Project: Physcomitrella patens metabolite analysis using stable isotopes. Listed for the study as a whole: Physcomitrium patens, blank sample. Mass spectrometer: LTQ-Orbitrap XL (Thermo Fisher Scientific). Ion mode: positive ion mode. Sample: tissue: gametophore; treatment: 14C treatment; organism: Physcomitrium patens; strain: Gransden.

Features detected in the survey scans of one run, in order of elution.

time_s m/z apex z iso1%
545 131.053 1.9e5 - -
547 130.050 7.5e5 - -
551 131.053 3.3e5 - -
553 124.039 3.2e5 1 15
558 130.050 8.2e5 - -
562 130.050 8.7e5 - -
574 118.086 1.5e5 - -
579 277.103 2.0e5 - -
579 278.106 1.6e5 - -
583 101.060 1.6e5 - -
588 130.050 2.5e5 - -
605 406.165 2.4e5 - -
605 405.162 2.2e5 - -
605 407.168 1.8e5 - -
612 258.088 6.4e5 - -
612 259.092 2.5e5 - -
612 124.039 2.5e5 - -
614 522.203 1.6e5 - -
618 576.159 9.8e5 - -
618 340.096 9.2e5 - -
618 358.125 8.6e5 - -
618 339.092 8.4e5 - -
618 150.058 6.9e5 - -
618 579.169 6.7e5 - -
618 386.067 6.6e5 - -
618 341.099 5.6e5 - -
618 125.043 5.4e5 - -
618 344.134 4.4e5 - -
618 359.129 4.1e5 - -
618 387.070 4.0e5 1 30
618 136.062 3.8e5 - -
618 149.100 3.5e5 - -
618 207.005 3.3e5 - -
618 501.145 2.9e5 1 45
618 151.062 2.6e5 - -
618 342.102 2.5e5 - -
618 224.095 2.4e5 - -
618 297.192 2.2e5 - -
618 345.137 2.1e5 - -
618 149.601 2.1e5 - -
618 203.139 2.0e5 - -
618 351.122 1.9e5 - -
618 298.195 1.9e5 - -
618 360.132 1.8e5 - -
618 665.120 1.8e5 - -
618 146.092 1.8e5 - -
618 352.125 1.7e5 - -
618 348.070 1.7e5 - -
618 141.018 1.5e5 - -
620 152.071 3.5e5 - -
620 518.172 2.1e5 1 33
620 153.074 1.6e5 - -
626 346.125 3.0e5 - -
626 175.024 2.3e5 - -
626 347.128 2.0e5 - -
628 211.064 7.2e5 - -
628 256.129 4.3e5 - -
628 193.034 4.0e5 - -
628 230.990 3.2e5 - -
628 194.038 2.3e5 - -
628 212.068 2.2e5 1 24
628 231.994 1.9e5 1 27
628 257.133 1.9e5 - -
628 176.027 1.6e5 - -
632 279.074 2.9e5 - -
632 279.576 2.6e5 2 55
632 278.573 1.9e5 - -
644 182.081 7.9e5 - -
644 184.088 1.9e5 - -
644 135.065 1.7e5 1 14
648 314.145 6.0e5 - -
648 135.065 3.0e5 1 8
648 315.148 2.9e5 1 32
661 130.050 3.1e5 - -
661 185.091 1.5e5 - -
663 183.085 8.1e5 - -
663 184.088 3.6e5 - -
668 130.050 7.7e5 - -
668 131.053 3.1e5 1 14
670 221.092 5.9e5 - -
672 222.095 2.2e5 - -
674 130.050 8.0e5 - -
674 138.091 2.0e5 - -
678 293.136 2.0e5 - -
680 133.105 2.9e5 - -
680 292.133 2.0e5 - -
682 132.102 8.4e5 - -
684 134.109 1.8e5 - -
686 133.105 8.5e5 - -
690 275.180 1.7e5 - -
692 274.176 2.6e5 - -
694 133.105 9.6e5 - -
694 140.034 3.0e5 - -
696 134.109 3.3e5 - -
704 615.166 1.7e5 - -
706 307.083 7.3e5 - -
706 133.105 7.0e5 - -
708 614.163 2.1e5 - -
709 133.105 8.5e5 - -
714 132.102 1.0e6 - -
